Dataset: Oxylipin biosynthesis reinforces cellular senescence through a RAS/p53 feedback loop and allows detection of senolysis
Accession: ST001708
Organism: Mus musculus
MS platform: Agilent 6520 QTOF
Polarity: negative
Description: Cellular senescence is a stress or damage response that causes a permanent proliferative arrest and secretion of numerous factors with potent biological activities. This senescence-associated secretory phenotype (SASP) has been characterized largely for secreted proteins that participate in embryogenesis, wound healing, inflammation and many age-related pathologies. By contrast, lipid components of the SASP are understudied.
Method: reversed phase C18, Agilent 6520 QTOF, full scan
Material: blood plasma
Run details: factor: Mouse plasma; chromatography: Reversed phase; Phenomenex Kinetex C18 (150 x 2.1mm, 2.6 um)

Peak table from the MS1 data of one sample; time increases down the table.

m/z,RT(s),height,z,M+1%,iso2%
943.816,1896,9.8e2,-,-,-
589.522,1896,8.2e2,-,-,-
167.070,1897,2.2e3,-,-,-
165.125,1897,1.8e3,-,-,-
84.012,1897,1.5e3,-,-,-
843.766,1897,1.4e3,-,-,-
741.360,1898,2.2e3,-,-,-
1019.797,1898,1.5e3,-,-,-
1089.846,1898,1.3e3,-,-,-
1022.792,1898,1.2e3,-,-,-
678.600,1898,1.1e3,-,-,-
976.806,1898,9.8e2,-,-,-
804.603,1899,2.0e3,-,-,-
131.035,1899,1.3e3,-,-,-
819.670,1899,1.3e3,-,-,-
827.632,1899,1.3e3,-,-,-
717.643,1899,1.2e3,-,-,-
187.081,1899,1.1e3,-,-,-
768.866,1899,1.1e3,-,-,-
767.563,1899,9.5e2,-,-,-
96.960,1900,2.5e3,-,-,-
381.361,1900,2.4e3,-,-,-
330.290,1900,2.1e3,-,-,-
185.079,1900,1.6e3,-,-,-
619.565,1900,1.4e3,-,-,-
829.761,1900,1.3e3,-,-,-
891.758,1900,1.3e3,-,-,-
677.592,1901,2.4e3,-,-,-
720.372,1901,1.8e3,-,-,-
809.631,1901,1.8e3,-,-,-
817.640,1901,1.4e3,-,-,-
1105.878,1901,1.3e3,-,-,-
1051.785,1901,1.2e3,-,-,-
1133.897,1901,1.1e3,-,-,-
325.239,1902,2.3e3,-,-,-
663.605,1902,1.8e3,1,60,-
151.110,1902,1.3e3,-,-,-
742.533,1903,2.3e3,-,-,-
702.569,1903,1.7e3,-,-,-
190.946,1903,1.2e3,-,-,-
